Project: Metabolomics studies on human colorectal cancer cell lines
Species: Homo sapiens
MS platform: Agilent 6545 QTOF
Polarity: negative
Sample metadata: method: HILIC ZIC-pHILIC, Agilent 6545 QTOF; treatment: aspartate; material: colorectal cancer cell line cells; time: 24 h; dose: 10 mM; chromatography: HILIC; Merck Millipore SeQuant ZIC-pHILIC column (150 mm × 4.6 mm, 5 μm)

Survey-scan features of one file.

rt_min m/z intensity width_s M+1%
13.86 257.936 2.4e3 35 -
13.89 159.081 5.5e3 26 -
13.90 96.989 2.3e3 7 -
13.90 544.991 2.2e3 5 -
13.91 416.112 2.5e3 17 -
13.91 353.101 2.0e3 5 -
13.93 159.066 9.5e3 26 -
13.93 280.903 2.3e3 74 -
13.96 138.019 2.1e3 46 -
13.98 603.986 2.5e3 10 -
13.99 326.031 3.6e3 135 -
14.00 290.037 4.1e3 22 -
14.00 418.100 2.8e3 3 -
14.02 116.928 2.3e3 103 -
14.03 444.996 3.3e3 16 -
14.05 122.968 6.1e3 158 -
14.06 149.060 5.7e3 23 -
14.07 435.105 3.3e3 5 -
14.08 330.979 5.2e3 377 -
14.08 331.001 3.1e3 5 -
14.08 247.451 2.4e3 7 -
14.10 117.075 7.4e3 20 -
14.10 560.900 5.8e3 18 -
14.10 255.133 3.4e3 14 -
14.10 117.088 3.4e3 23 -
14.10 416.111 2.6e3 5 -
14.10 290.057 2.2e3 19 -
14.11 228.932 3.4e3 88 -
14.13 156.065 2.3e3 24 -
14.13 244.906 2.2e3 28 -
14.13 326.051 2.1e3 11 -
14.14 352.098 8.0e3 10 25
14.15 138.942 3.5e3 108 -
14.15 212.041 2.1e3 16 -
14.16 177.040 6.5e3 26 -
14.16 174.972 2.7e3 16 -
14.17 174.957 5.6e3 68 -
14.17 435.106 3.3e3 11 33
14.19 189.033 2.9e3 76 -
14.19 298.913 2.2e3 101 -
14.20 212.023 3.8e3 23 -
14.21 120.053 5.3e3 45 -
14.21 394.998 4.1e3 15 -
14.21 253.118 2.0e3 12 -
14.21 139.999 2.0e3 16 -
14.24 96.990 2.8e3 7 -
14.25 211.061 4.6e3 20 -
14.25 87.009 3.7e3 34 -
14.25 177.056 3.3e3 31 -
14.25 154.037 3.0e3 11 -
14.26 211.079 2.4e3 23 -
14.28 251.120 2.6e3 8 -
14.28 247.454 2.5e3 5 -
14.29 167.071 5.0e3 23 -
14.29 167.087 2.6e3 26 -
14.29 380.999 2.1e3 16 -
14.32 352.098 6.7e3 13 -
14.32 175.062 2.6e3 14 -
14.32 267.051 2.2e3 20 -
14.32 156.948 2.0e3 11 -
14.34 115.059 4.6e3 23 -
14.37 394.998 4.0e3 13 -
14.37 154.050 3.5e3 14 -
14.37 175.067 2.1e3 5 -
14.38 288.021 2.8e3 14 -
14.39 251.101 6.4e3 18 17
14.39 251.120 3.7e3 9 -
14.39 247.456 2.3e3 6 -
14.42 201.076 2.0e3 41 -
14.43 317.002 2.5e3 3 -
14.46 173.082 2.6e3 13 -
14.49 435.105 2.5e3 7 -
14.49 241.000 2.1e3 5 -
14.50 603.988 2.4e3 9 -
14.52 331.001 2.3e3 22 -
14.53 560.900 5.2e3 16 -
14.55 117.019 3.9e3 24 -
14.55 117.033 2.1e3 26 -
14.56 309.996 2.3e3 20 -
14.57 75.020 3.4e3 21 -
14.57 326.033 2.7e3 5 -
14.58 444.995 3.4e3 13 -
14.58 418.099 2.8e3 5 -
14.59 287.072 8.8e3 24 -
14.59 317.002 5.6e3 19 -
14.60 75.009 7.5e3 20 -
14.61 238.007 7.4e3 24 -
14.62 309.014 5.7e3 23 -
14.64 111.033 5.6e3 21 -
14.64 137.049 3.2e3 22 -
14.64 96.990 3.2e3 9 -
14.65 315.984 3.3e3 19 -
14.65 281.002 2.7e3 15 -
14.65 241.006 2.5e3 11 -
14.65 334.016 2.1e3 15 -
14.66 335.012 6.2e3 22 -
14.66 137.034 6.2e3 22 -
14.66 386.972 5.3e3 22 -
14.66 333.995 3.6e3 22 -
14.66 386.995 3.2e3 11 -
14.68 335.993 3.5e3 19 -
14.69 238.025 3.8e3 25 -
14.69 156.943 2.4e3 8 -
14.69 295.083 2.3e3 14 -
14.70 161.045 2.8e3 52 -
14.70 317.982 2.3e3 22 -
14.70 218.022 2.0e3 24 -
14.73 308.012 2.5e3 24 -
14.74 130.023 2.5e3 24 -
14.76 202.066 4.0e3 27 -
14.76 95.993 3.7e3 57 -
14.77 85.041 7.6e3 31 -
14.77 355.056 2.3e3 24 -
14.78 181.085 7.3e3 21 -
14.78 120.053 5.8e3 16 -
14.79 242.041 3.4e3 26 -
14.79 544.993 2.6e3 5 -
14.79 326.052 2.2e3 5 -
14.81 383.143 3.8e3 18 -
14.81 494.994 2.3e3 5 -
14.81 257.933 2.0e3 11 -
14.82 202.048 8.1e3 25 -
14.82 189.035 2.2e3 5 -
14.82 405.103 2.2e3 22 -
14.82 252.033 2.1e3 8 -
14.83 444.994 3.2e3 6 -
14.83 292.891 2.8e3 28 -
14.84 191.017 2.7e3 181 -
14.84 203.056 2.5e3 6 -
14.85 151.061 3.8e3 14 -
14.85 235.972 2.9e3 38 -
14.85 469.945 2.7e3 177 -
14.85 694.957 2.1e3 74 -
14.85 151.076 2.0e3 20 -
14.86 383.121 7.7e3 16 -
14.86 305.044 2.9e3 36 -
14.86 572.078 2.3e3 21 -
14.87 167.037 6.5e3 20 -
14.87 192.030 2.0e3 23 -
14.87 139.014 2.0e3 46 -
14.88 258.940 3.3e3 31 -
14.90 198.971 4.0e3 124 -
14.91 171.001 6.4e3 11 -
14.91 140.071 2.7e3 49 -
14.91 189.037 2.6e3 3 -
14.91 148.040 2.5e3 23 -
14.92 394.998 4.3e3 13 -
14.92 156.945 3.3e3 14 -
14.93 149.045 7.7e3 19 -
14.93 331.000 3.7e3 34 -
14.93 356.031 2.8e3 14 -
14.93 189.076 2.3e3 38 -
14.94 101.024 4.3e3 18 -
14.94 235.972 2.9e3 27 -
14.95 71.024 4.6e3 30 -
14.95 181.006 2.0e3 52 -
14.99 138.000 4.1e3 149 -
14.99 444.996 2.8e3 4 -
15.00 149.060 3.9e3 20 -
15.00 247.454 2.4e3 12 -
15.01 116.007 2.1e3 40 -
15.02 138.941 2.1e3 24 -
15.03 171.012 3.9e3 53 -
15.03 326.031 3.8e3 20 -
15.03 326.052 2.2e3 10 -
15.03 408.066 2.1e3 9 -
15.04 380.903 2.0e3 38 -
15.06 252.033 2.4e3 9 -
15.08 325.204 2.5e3 11 -
15.09 120.053 5.4e3 18 -
15.09 416.111 2.7e3 12 -
15.10 435.106 4.3e3 20 37
15.10 526.067 2.6e3 7 -
15.11 163.040 5.0e3 28 -
15.11 281.003 2.7e3 30 -
15.13 188.955 2.7e3 28 -
15.13 314.929 2.3e3 33 -
15.13 144.061 2.0e3 48 -
15.14 137.987 9.0e3 141 -
15.14 189.034 3.1e3 16 -
15.15 173.974 7.4e3 43 -
15.15 136.951 7.1e3 42 -
15.15 560.899 5.3e3 4 -
15.15 326.030 3.4e3 33 -
15.15 127.948 2.1e3 74 -
15.17 326.053 2.3e3 14 -
15.18 494.994 2.2e3 7 -
15.18 138.940 2.0e3 5 -
15.19 155.947 5.5e3 44 -
15.19 100.934 3.6e3 145 -
15.19 394.997 3.6e3 9 -
15.19 155.962 3.3e3 39 -
15.19 252.064 2.8e3 24 -
15.20 280.906 2.1e3 3 -
15.20 300.040 2.0e3 17 -
15.21 174.957 9.6e3 43 -
15.21 311.188 3.2e3 32 -
15.21 79.958 3.0e3 12 -
15.22 164.038 4.6e3 22 -
15.22 103.004 3.2e3 17 -
15.22 353.101 3.0e3 32 -
15.22 416.111 3.0e3 9 -
15.22 344.045 2.0e3 7 -
15.23 170.997 7.0e3 32 -
15.23 373.083 2.4e3 33 -
15.23 293.891 2.2e3 26 -
15.24 127.040 3.7e3 28 -
15.24 115.934 3.0e3 73 -
15.24 347.102 2.8e3 33 -
15.26 163.025 8.9e3 23 -
15.26 156.948 4.1e3 30 -
15.28 138.943 2.4e3 4 -
15.29 122.982 3.5e3 107 -
15.29 269.033 2.3e3 9 -
15.29 406.901 2.3e3 45 -
15.29 346.991 2.2e3 16 -
15.29 391.092 2.2e3 48 -
15.30 313.951 5.1e3 11 -
15.30 526.041 3.4e3 32 -
15.30 139.999 2.0e3 41 -
15.31 292.891 9.5e3 32 -
15.31 127.026 6.1e3 25 -
15.31 353.080 5.8e3 35 -
15.31 373.082 2.8e3 21 -
15.31 223.170 2.4e3 26 -
15.31 494.993 2.3e3 4 -
15.31 147.044 2.3e3 78 -
15.32 292.911 4.8e3 31 -
15.32 294.902 3.1e3 29 -
15.32 78.978 2.5e3 22 -
15.32 391.907 2.5e3 28 -
15.32 280.103 2.2e3 14 -
15.33 269.013 3.8e3 20 -
15.33 411.089 3.5e3 36 -
15.33 138.941 2.5e3 14 -
15.33 526.066 2.0e3 14 -
15.35 121.030 2.5e3 30 -
15.35 365.001 2.2e3 14 -
15.35 259.928 2.1e3 13 -
15.36 297.152 2.8e3 32 -
15.36 325.203 2.3e3 8 -
15.37 337.926 4.5e3 16 -
15.39 194.906 3.2e3 95 -
15.39 189.037 2.7e3 18 -
15.39 269.034 2.1e3 5 -
15.40 191.062 3.1e3 24 -
15.43 242.051 2.4e3 17 -
15.45 231.004 3.2e3 155 -
15.45 113.024 3.2e3 24 -
15.45 179.034 2.3e3 24 -
15.46 89.025 8.3e3 26 -
15.46 444.995 2.9e3 5 -
15.46 143.035 2.2e3 39 -
15.47 326.055 2.3e3 3 -
15.49 394.996 3.3e3 11 -
15.49 139.015 2.9e3 64 -
15.49 176.826 2.1e3 39 -
15.49 477.728 2.0e3 26 -
15.50 435.106 5.8e3 15 -
15.50 120.053 5.6e3 20 -
15.50 290.087 3.2e3 20 -
15.53 89.037 5.5e3 20 -
15.53 289.929 2.0e3 7 -
15.54 216.036 7.5e3 17 -
15.54 172.846 5.8e3 40 -
15.54 309.122 2.7e3 22 -
15.54 111.001 2.0e3 7 -
15.55 179.072 5.3e3 25 -
15.55 218.033 3.0e3 16 -
15.55 181.006 2.3e3 62 -
15.55 247.447 2.3e3 7 -
15.56 288.995 2.6e3 23 -
15.56 412.075 2.4e3 16 -
15.57 87.009 4.4e3 22 -
15.57 87.020 3.8e3 24 -
15.57 297.822 2.4e3 19 -
15.58 268.900 5.4e3 41 -
15.58 187.061 2.5e3 30 -
15.58 603.986 2.3e3 3 -
15.58 444.994 2.3e3 8 -
15.58 259.920 2.2e3 5 -
15.59 154.037 5.6e3 46 -
15.59 766.104 5.5e3 18 -
15.59 361.029 2.9e3 28 -
15.59 344.068 2.3e3 18 -
15.59 319.005 2.2e3 18 -
15.59 253.016 2.0e3 34 -
15.59 251.029 2.0e3 18 -
15.61 361.006 5.0e3 28 -
15.61 234.940 3.9e3 14 -
15.61 290.908 3.1e3 24 -
15.61 310.922 2.4e3 14 -
15.62 258.940 6.4e3 53 -
15.62 283.029 6.0e3 24 -
15.62 168.852 5.0e3 40 -
15.62 257.936 4.0e3 53 -
15.62 283.048 3.2e3 27 -
15.62 332.915 2.7e3 20 -
15.62 331.000 2.3e3 20 -
15.63 311.908 2.6e3 7 -
15.64 211.931 6.9e3 36 -
15.64 255.821 4.7e3 20 -
15.64 348.889 4.1e3 13 -
15.64 257.837 3.0e3 20 -
15.64 313.907 2.5e3 18 -
15.64 119.947 2.3e3 21 -
15.64 138.019 2.3e3 14 -
15.65 168.836 9.4e3 41 -
15.65 418.098 3.7e3 4 -
15.65 211.949 3.4e3 36 -
15.65 255.840 2.5e3 21 -
15.65 164.035 2.2e3 24 -
15.65 171.833 2.2e3 36 -
15.66 336.897 6.2e3 65 -
15.66 288.973 5.5e3 44 -
15.66 330.918 5.2e3 21 34
15.66 154.052 3.1e3 37 -
15.66 426.079 2.3e3 29 -
15.66 221.842 2.3e3 20 -
15.66 276.931 2.2e3 25 -
15.66 167.836 2.0e3 35 -
15.67 287.911 9.4e3 40 -
15.67 312.908 7.7e3 23 -
15.67 234.923 7.6e3 37 -
15.67 197.807 6.6e3 16 -
15.67 252.034 5.5e3 28 -
15.67 118.900 4.8e3 31 -
15.67 174.954 4.2e3 7 -
15.67 253.092 3.6e3 26 -
15.67 483.730 2.3e3 42 72
15.67 254.902 2.2e3 25 -
15.67 258.980 2.0e3 16 -
15.68 170.848 6.8e3 41 -
15.68 195.810 6.1e3 17 -
15.68 92.940 5.6e3 22 -
15.68 212.931 5.5e3 34 -
15.68 342.024 2.9e3 37 -
15.68 195.828 2.9e3 16 -
15.68 343.055 2.0e3 7 -
15.70 382.549 4.0e3 19 37
15.70 314.905 3.8e3 22 -
15.70 344.040 3.6e3 30 -
15.70 326.034 3.5e3 16 -
15.70 129.019 2.2e3 26 -
15.71 209.951 7.5e3 38 -
15.71 434.098 6.1e3 23 -
15.72 289.088 6.8e3 21 -
15.72 134.865 5.0e3 30 -
15.72 94.938 4.2e3 21 -
15.72 199.804 3.7e3 16 -
15.72 115.040 3.5e3 20 -
15.72 197.824 3.3e3 16 -
15.72 162.839 3.2e3 20 -
15.72 330.937 2.9e3 22 -
15.72 347.101 2.5e3 3 -
15.73 436.086 3.9e3 53 31
15.73 219.845 2.8e3 19 -
15.73 159.044 2.4e3 20 -
15.73 329.116 2.2e3 93 -
15.74 336.919 2.9e3 49 -
15.74 259.815 2.4e3 16 -
15.75 80.928 8.2e3 26 -
15.75 312.927 3.8e3 20 -
15.75 160.842 3.5e3 14 -
15.75 270.898 2.8e3 45 -
15.75 311.909 2.0e3 14 -
15.76 94.925 7.7e3 22 -
15.76 290.906 3.2e3 23 -
15.76 288.994 2.8e3 14 -
15.76 252.884 2.6e3 24 -
15.76 404.013 2.1e3 20 -
15.76 199.822 2.0e3 16 -
15.77 78.930 6.4e3 27 -
15.77 257.819 4.9e3 20 -
15.79 159.030 4.7e3 19 -
15.79 150.890 3.0e3 28 -
15.79 332.859 2.3e3 14 -
15.79 424.031 2.1e3 22 -
15.79 224.020 1.9e3 42 -
15.80 254.881 3.0e3 26 -
15.80 434.122 2.9e3 7 -
15.80 132.882 2.8e3 29 -
15.80 259.928 2.3e3 10 -
15.80 268.010 2.0e3 32 -
15.81 132.868 4.8e3 30 -
15.81 118.914 2.5e3 29 -
15.82 290.068 5.7e3 18 -
15.82 347.058 5.2e3 20 26
15.82 212.948 2.7e3 9 -
15.83 418.098 3.8e3 20 -
15.83 174.844 2.8e3 41 -
15.83 173.045 2.0e3 18 -
15.84 368.044 4.6e3 20 -
15.84 1005.009 2.6e3 708 -
15.84 169.834 2.5e3 32 -
15.84 560.898 2.2e3 4 -
15.85 290.088 3.4e3 9 -
15.85 136.863 2.0e3 30 -
15.86 287.930 4.7e3 39 -
15.86 78.968 3.5e3 27 -
